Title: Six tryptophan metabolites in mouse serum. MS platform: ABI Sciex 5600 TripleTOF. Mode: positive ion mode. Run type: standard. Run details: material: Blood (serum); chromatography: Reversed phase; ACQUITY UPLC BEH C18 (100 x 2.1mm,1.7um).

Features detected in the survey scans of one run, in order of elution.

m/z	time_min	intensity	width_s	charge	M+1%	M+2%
351.0976	5.83	1.2e2	28	-	-	-
269.1339	5.83	1.1e2	18	-	-	-
99.9686	5.83	1.0e2	16	-	-	-
62.8659	5.83	9.2e1	26	-	-	-
69.0105	5.83	8.0e1	26	-	-	-
90.5069	5.83	7.1e1	49	-	-	-
274.0948	5.83	6.2e1	21	-	-	-
185.0792	5.83	5.7e1	18	-	-	-
228.0863	5.83	5.6e1	36	-	-	-
139.9639	5.87	1.5e2	8	-	-	-
186.9794	5.87	9.7e1	21	-	-	-
100.9566	5.87	9.2e1	34	-	-	-
199.0942	5.87	8.8e1	18	-	-	-
141.0699	5.87	8.4e1	75	-	-	-
137.9635	5.87	7.7e1	148	-	-	-
332.2799	5.87	7.6e1	21	-	-	-
97.9973	5.87	3.8e1	28	-	-	-
56.0492	5.87	3.3e1	36	-	-	-
136.0634	5.92	3.4e2	16	-	-	-
156.0430	5.92	3.3e2	18	-	-	-
255.0581	5.92	2.7e2	18	-	-	-
245.0783	5.92	2.1e2	23	-	-	-
341.0976	5.92	1.9e2	21	-	-	-
414.2739	5.92	1.6e2	23	-	-	-
301.1396	5.92	1.5e2	31	-	-	-
332.0955	5.92	1.3e2	47	-	-	-
191.0676	5.92	1.1e2	26	-	-	-
135.0435	5.92	7.1e1	28	-	-	-
201.0754	5.92	6.3e1	36	-	-	-
216.0980	5.92	4.7e1	23	-	-	-
335.1256	5.96	5.7e2	73	-	-	-
236.9389	5.96	3.0e2	31	-	-	-
279.0947	5.96	2.5e2	34	-	-	-
131.9294	5.96	2.3e2	31	-	-	-
235.1686	5.96	1.5e2	13	-	-	-
393.3023	5.96	1.5e2	26	-	-	-
363.0752	5.96	1.3e2	13	-	-	-
130.0632	5.96	1.3e2	18	-	-	-
183.9619	5.96	1.2e2	8	-	-	-
183.0726	5.96	1.2e2	23	-	-	-
213.1104	5.96	1.2e2	31	-	-	-
139.1112	5.96	9.4e1	26	-	-	-
385.3142	5.96	8.7e1	18	-	-	-
226.9525	5.96	7.5e1	36	-	-	-
125.9861	5.96	7.0e1	23	-	-	-
223.0973	5.96	6.0e1	18	-	-	-
195.1193	6.00	6.9e1	34	-	-	-
101.9637	6.00	5.7e1	16	-	-	-
69.0448	6.00	5.0e1	21	-	-	-
197.0781	6.05	6.1e1	21	-	-	-
179.1042	6.05	4.6e1	28	-	-	-
275.1603	6.09	5.2e2	10	-	-	-
185.1149	6.09	2.4e2	13	-	-	-
182.9617	6.09	1.5e2	49	-	-	-
301.0757	6.09	1.4e2	16	-	-	-
226.9086	6.09	1.4e2	16	-	-	-
286.9218	6.09	9.3e1	36	-	-	-
256.0796	6.09	8.8e1	16	-	-	-
125.9631	6.09	7.0e1	39	-	-	-
138.9763	6.09	6.9e1	54	-	-	-
157.0828	6.09	6.2e1	88	-	-	-
288.9217	6.09	6.1e1	23	-	-	-
274.0899	6.09	5.5e1	10	-	-	-
139.0749	6.09	4.1e1	34	-	-	-
257.1477	6.13	2.1e2	16	-	-	-
193.0841	6.13	1.9e2	16	-	-	-
293.8555	6.13	1.9e2	21	-	-	-
356.2796	6.13	1.2e2	8	-	-	-
181.0833	6.13	1.1e2	10	-	-	-
229.1406	6.13	8.2e1	39	-	-	-
223.0664	6.13	5.4e1	18	-	-	-
177.0548	6.13	4.8e1	34	-	-	-
167.1045	6.17	1.1e2	8	-	-	-
159.1132	6.17	5.6e1	49	-	-	-
52.0053	6.17	4.7e1	28	-	-	-
194.1167	6.22	2.9e2	16	-	-	-
317.1201	6.22	2.8e2	16	-	-	-
55.0067	6.22	1.6e2	26	-	-	-
303.8838	6.22	6.6e1	18	-	-	-
241.2503	6.22	5.7e1	23	-	-	-
111.0796	6.22	4.1e1	21	-	-	-
236.1668	6.30	6.3e1	39	-	-	-
80.0492	6.30	6.1e1	135	-	-	-
153.0909	6.30	3.2e1	18	-	-	-
195.1023	6.35	6.7e1	26	-	-	-
385.3137	6.35	3.8e1	21	-	-	-
146.0595	6.39	4.3e2	13	-	-	-
359.2044	6.39	6.1e1	21	-	-	-
281.0514	6.39	4.8e1	16	-	-	-
197.1184	6.39	4.5e1	16	-	-	-
303.1424	6.39	4.2e1	23	-	-	-
305.1580	6.43	1.1e2	52	-	-	-
386.1518	6.43	8.0e1	28	-	-	-
135.9257	6.43	7.1e1	26	-	-	-
140.9905	6.43	6.8e1	18	-	-	-
221.1151	6.43	4.6e1	18	-	-	-
123.0988	6.43	4.1e1	28	-	-	-
125.0954	6.43	3.4e1	18	-	-	-
313.9052	6.48	6.5e1	91	-	-	-
301.0721	6.48	4.4e1	23	-	-	-
313.1458	6.52	9.2e1	26	-	-	-
235.1670	6.52	6.5e1	18	-	-	-
158.0965	6.52	4.7e1	31	-	-	-
239.0891	6.56	3.6e2	16	-	-	-
225.1099	6.56	6.9e1	78	-	-	-
223.0928	6.56	6.5e1	36	-	-	-
327.0793	6.56	5.3e1	21	-	-	-
237.1114	6.56	3.2e1	18	-	-	-
145.0476	6.61	2.7e2	8	-	-	-
187.9256	6.61	4.0e1	39	-	-	-
436.3420	6.65	9.9e1	23	-	-	-
160.9650	6.65	8.8e1	26	-	-	-
349.0608	6.65	8.2e1	21	-	-	-
255.1211	6.65	4.4e1	23	-	-	-
126.9590	6.69	2.1e2	28	-	-	-
343.1058	6.69	1.9e2	23	-	-	-
241.8856	6.69	1.5e2	13	-	-	-
361.2352	6.69	1.4e2	21	-	-	-
263.9030	6.69	1.2e2	16	-	-	-
253.1810	6.69	1.1e2	13	-	-	-
155.0710	6.69	5.3e1	13	-	-	-
139.9653	6.69	3.4e1	18	-	-	-
117.0571	6.74	3.9e2	8	-	-	-
91.0538	6.74	1.3e2	10	-	-	-
332.0939	6.74	7.8e1	44	-	-	-
239.1614	6.74	5.6e1	18	-	-	-
69.0124	6.74	4.2e1	39	-	-	-
181.0860	6.78	9.9e1	16	-	-	-
61.0075	6.78	6.6e1	23	-	-	-
241.2543	6.78	6.3e1	44	-	-	-
128.1068	6.78	6.0e1	60	-	-	-
155.1077	6.78	3.6e1	49	-	-	-
392.2888	6.82	3.6e2	21	-	-	-
178.1233	6.82	1.4e2	18	-	-	-
84.9591	6.82	1.4e2	34	-	-	-
250.1892	6.82	1.1e2	18	-	-	-
157.0835	6.82	1.0e2	16	-	-	-
329.1588	6.82	1.0e2	31	-	-	-
213.1463	6.82	9.7e1	16	-	-	-
135.9259	6.82	8.5e1	26	-	-	-
191.9350	6.82	8.3e1	67	-	-	-
234.0989	6.82	8.1e1	41	-	-	-
125.9853	6.82	7.8e1	21	-	-	-
253.9087	6.82	7.4e1	13	-	-	-
67.9988	6.82	7.3e1	26	-	-	-
182.9864	6.82	7.2e1	21	-	-	-
110.0082	6.82	6.3e1	67	-	-	-
348.8864	6.82	5.9e1	26	-	-	-
209.1156	6.82	5.8e1	62	-	-	-
73.9446	6.82	4.3e1	23	-	-	-
234.9461	6.82	3.3e1	18	-	-	-
294.8617	6.87	7.4e1	23	-	-	-
209.9431	6.87	7.2e1	44	-	-	-
237.1697	6.87	5.1e1	21	-	-	-
354.1443	6.91	8.2e2	10	-	-	-
365.1121	6.91	3.7e2	18	-	-	-
241.1048	6.91	2.1e2	23	-	-	-
387.0940	6.91	1.6e2	13	-	-	-
356.2805	6.91	8.0e1	26	-	-	-
219.1729	6.91	5.7e1	18	-	-	-
87.9236	6.91	4.5e1	31	-	-	-
167.1047	6.95	6.3e2	8	-	-	-
109.1001	6.95	5.7e2	8	-	-	-
145.9280	6.95	2.6e2	10	-	-	-
195.1000	6.95	2.5e2	18	-	-	-
384.3109	6.95	2.5e2	41	-	-	-
255.0573	6.95	1.3e2	23	-	-	-
271.1520	6.95	1.1e2	16	-	-	-
179.0680	6.95	9.6e1	16	-	-	-
277.2171	6.95	9.6e1	21	-	-	-
56.1557	6.95	8.6e1	13	-	-	-
332.2791	6.95	7.0e1	10	-	-	-
77.3432	6.95	6.8e1	49	-	-	-
153.0906	6.95	5.9e1	23	-	-	-
121.0644	6.95	5.8e1	26	-	-	-
82.9963	6.99	2.3e2	88	-	-	-
131.9672	6.99	1.0e2	98	-	-	-
384.2482	6.99	9.0e1	18	-	-	-
519.1419	6.99	7.9e1	52	-	-	-
259.1171	6.99	5.7e1	21	-	-	-
109.9434	6.99	5.6e1	21	-	-	-
141.0910	6.99	5.0e1	23	-	-	-
177.0543	6.99	3.8e1	18	-	-	-
148.9326	7.04	6.0e1	57	-	-	-
199.1306	7.08	4.1e2	13	-	-	-
361.2346	7.08	1.5e2	75	-	-	-
301.1409	7.08	9.5e1	31	-	-	-
414.2689	7.08	6.7e1	28	-	-	-
141.0684	7.08	6.4e1	21	-	-	-
187.9211	7.08	3.5e1	10	-	-	-
273.1664	7.12	4.7e2	16	-	-	-
55.0083	7.12	2.1e2	28	-	-	-
457.2652	7.12	4.8e1	10	-	-	-
249.1099	7.17	5.6e1	13	-	-	-
253.1785	7.17	5.5e1	36	-	-	-
146.0591	7.25	4.2e2	10	-	-	-
436.3428	7.25	8.2e1	21	-	-	-
536.1630	7.25	6.7e1	26	-	-	-
223.0646	7.25	5.0e1	21	-	-	-
102.0909	7.25	4.9e1	23	-	-	-
